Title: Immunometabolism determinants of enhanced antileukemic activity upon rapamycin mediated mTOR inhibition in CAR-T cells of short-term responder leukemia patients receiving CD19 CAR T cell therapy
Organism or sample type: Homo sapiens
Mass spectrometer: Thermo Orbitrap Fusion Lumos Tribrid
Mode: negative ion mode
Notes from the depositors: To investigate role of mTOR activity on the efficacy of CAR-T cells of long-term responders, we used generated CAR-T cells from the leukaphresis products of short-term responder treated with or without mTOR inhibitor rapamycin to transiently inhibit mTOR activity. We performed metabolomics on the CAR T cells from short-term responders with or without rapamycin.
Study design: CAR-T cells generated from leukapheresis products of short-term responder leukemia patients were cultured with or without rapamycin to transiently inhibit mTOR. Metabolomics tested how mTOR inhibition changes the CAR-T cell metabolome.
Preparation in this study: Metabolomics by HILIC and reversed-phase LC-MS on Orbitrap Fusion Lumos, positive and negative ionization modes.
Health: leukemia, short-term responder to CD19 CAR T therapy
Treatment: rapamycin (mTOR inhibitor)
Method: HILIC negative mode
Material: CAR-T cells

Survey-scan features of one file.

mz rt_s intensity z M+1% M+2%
116.9343 446 8.4e4 - - -
201.8478 446 6.6e4 - - -
276.0660 446 4.1e4 - - -
195.8552 447 2.5e5 - - -
172.8305 447 1.1e5 - - -
124.9840 447 1.1e5 - - -
161.9136 447 1.4e5 - - -
143.9914 447 1.0e5 - - -
216.8803 447 6.1e4 - - -
209.9490 447 4.5e4 - - -
197.8522 448 2.9e5 - - -
299.0062 448 5.7e4 - - -
112.0039 448 4.4e4 - - -
168.8362 448 1.3e5 - - -
114.9204 449 5.1e4 - - -
222.9526 449 4.6e4 - - -
112.9903 451 5.5e4 - - -
112.0040 452 4.9e4 - - -
243.8993 453 2.6e5 - - -
757.5522 455 5.6e4 - - -
112.0041 455 4.9e4 - - -
114.9204 455 4.2e4 - - -
174.8286 457 5.1e4 - - -
97.0407 457 4.3e4 - - -
220.0324 458 6.7e4 - - -
114.0309 459 1.9e5 - - -
97.0044 459 1.6e5 - - -
239.0399 459 8.5e4 - - -
315.0262 459 4.5e4 - - -
497.1678 459 4.4e4 - - -
272.9777 459 4.1e4 - - -
242.0143 459 6.8e4 - - -
116.9343 460 8.3e4 - - -
498.2901 460 4.5e4 - - -
114.9205 460 4.0e4 - - -
225.9267 461 9.0e4 - - -
201.9061 461 4.5e4 - - -
272.8833 466 7.5e4 - - -
96.9601 469 6.3e4 - - -
235.9536 472 1.7e5 - - -
313.9311 474 7.9e4 - - -
116.9343 476 6.8e4 - - -
207.0856 479 1.3e5 - - -
764.6022 479 6.7e4 - - -
235.0758 481 7.8e4 - - -
425.1238 481 5.3e4 - - -
214.0216 482 6.1e4 - - -
789.6141 482 4.1e4 - - -
193.0700 483 2.5e5 1 10 -
292.0609 483 7.0e4 - - -
764.5569 484 1.8e5 1 41 -
687.5455 484 1.4e5 1 47 -
737.5377 484 9.2e4 1 42 35
116.9343 484 6.7e4 - - -
747.5675 484 5.3e4 1 37 -
759.5668 485 6.3e4 1 58 -
733.5513 486 5.6e4 1 40 -
243.8993 488 8.3e4 - - -
199.8499 488 6.0e4 - - -
146.9660 489 3.7e5 - - -
102.0098 489 2.2e5 - - -
93.0094 489 1.3e5 - - -
197.8522 489 1.2e5 - - -
195.8552 489 9.4e4 - - -
225.9266 489 4.5e4 - - -
254.9610 489 4.0e4 - - -
184.9871 492 5.3e4 - - -
224.9167 494 5.3e4 - - -
79.9573 495 1.7e5 - - -
209.9690 496 7.3e4 - - -
116.9343 496 5.9e4 - - -
298.9566 496 4.0e4 - - -
582.3787 496 1.4e5 1 31 -
114.9205 496 4.0e4 - - -
116.9342 499 5.6e4 - - -
554.3471 500 1.4e5 1 30 -
497.1678 500 8.2e4 1 33 -
248.0800 500 6.7e4 - - -
480.3099 500 5.0e4 - - -
151.0612 501 1.3e5 - - -
166.0179 501 1.4e5 - - -
262.0867 502 1.5e5 - - -
273.9787 502 8.8e4 - - -
500.2790 502 6.7e4 - - -
96.9763 504 1.5e5 - - -
172.9579 504 3.8e5 - - -
237.9498 504 9.8e4 - - -
156.9976 504 8.1e4 - - -
137.9866 504 4.9e4 - - -
273.8831 504 4.9e4 - - -
127.0013 504 4.5e4 - - -
216.8537 504 4.1e4 - - -
235.9536 505 3.5e5 - - -
278.0005 505 1.1e5 - - -
788.5468 505 1.1e5 1 48 12
154.9474 505 8.2e4 - - -
116.9341 505 5.3e4 - - -
255.0471 505 4.7e4 - - -
272.8832 505 2.1e5 - - -
314.9300 505 6.2e4 - - -
208.9346 506 3.5e5 - - -
194.9059 506 2.2e5 - - -
232.9247 506 1.8e5 - - -
313.9311 506 1.8e5 - - -
286.9120 506 1.5e5 - - -
236.9530 506 1.1e5 - - -
174.9539 506 7.8e4 - - -
98.9720 506 7.0e4 - - -
288.9088 506 6.6e4 - - -
119.9470 506 6.5e4 - - -
292.8914 506 4.2e4 - - -
210.9314 506 1.8e5 - - -
250.9816 506 6.2e4 - - -
192.9586 506 5.5e4 - - -
265.0499 506 4.7e4 - - -
222.1347 509 4.0e5 1 8 -
178.0510 509 1.8e5 1 9 -
116.9342 509 5.0e4 - - -
114.9206 509 4.4e4 - - -
287.9791 510 6.6e4 - - -
100.9336 511 1.1e5 - - -
759.5198 511 9.3e4 1 47 -
115.9207 512 6.0e4 - - -
118.9269 512 5.8e4 - - -
330.0694 512 5.7e4 - - -
144.9235 512 4.2e4 - - -
788.5465 513 1.7e5 1 52 13
213.8798 513 1.0e5 - - -
119.9470 513 8.0e4 - - -
303.0503 513 4.8e5 1 9 30
152.0024 513 4.5e5 - - -
170.8333 513 3.7e5 - - -
191.0198 513 3.5e5 - - -
239.9055 513 3.4e5 - - -
201.8020 513 2.5e5 - - -
168.8363 513 2.4e5 - - -
213.0171 513 2.4e5 - - -
160.9356 513 2.2e5 - - -
172.8306 513 1.9e5 - - -
241.9026 513 1.9e5 - - -
169.8341 513 1.8e5 - - -
172.8425 513 1.6e5 - - -
167.8367 513 1.5e5 - - -
174.8396 513 1.5e5 - - -
275.0360 513 1.3e5 - - -
193.8156 513 1.3e5 - - -
154.8688 513 1.3e5 - - -
157.8628 513 1.1e5 - - -
371.1048 513 1.0e5 - - -
329.1526 513 1.0e5 - - -
171.8315 513 9.2e4 - - -
195.0449 513 9.1e4 - - -
174.8286 513 8.9e4 - - -
138.8901 513 8.5e4 - - -
198.0175 513 7.4e4 - - -
398.1046 513 6.5e4 - - -
319.0560 513 6.3e4 - - -
151.8742 513 6.0e4 - - -
171.8887 513 5.7e4 - - -
97.9651 513 5.5e4 - - -
277.0331 513 5.4e4 - - -
179.8408 513 5.3e4 - - -
181.8376 513 5.3e4 - - -
276.9780 513 5.2e4 - - -
175.0013 513 4.9e4 - - -
190.0544 513 4.7e4 - - -
261.9553 513 4.6e4 - - -
176.8367 513 4.5e4 - - -
411.1079 513 4.3e4 - - -
170.0823 513 4.3e4 - - -
189.8616 513 4.2e4 - - -
300.0678 513 4.1e4 - - -
128.9993 514 5.0e5 - - -
225.0261 514 5.0e5 - - -
94.9251 514 4.1e5 - - -
130.9963 514 2.9e5 - - -
146.8668 514 2.7e5 - - -
144.8697 514 2.5e5 - - -
162.8425 514 2.0e5 - - -
173.0042 514 1.6e5 - - -
263.8895 514 1.4e5 - - -
227.0232 514 1.4e5 - - -
166.8356 514 1.0e5 - - -
156.8659 514 9.3e4 - - -
108.9020 514 8.7e4 - - -
299.8662 514 8.6e4 - - -
148.8638 514 7.6e4 - - -
228.0281 514 7.3e4 - - -
211.0012 514 6.7e4 - - -
219.8554 514 6.3e4 - - -
96.9222 514 6.0e4 - - -
238.9129 514 5.2e4 - - -
110.8991 514 5.1e4 - - -
221.8524 514 4.1e4 - - -
259.8161 514 4.5e5 - - -
261.8924 514 2.1e5 - - -
96.9697 514 1.4e5 - - -
297.8692 514 1.0e5 - - -
256.8221 514 9.7e4 - - -
258.8190 514 9.3e4 - - -
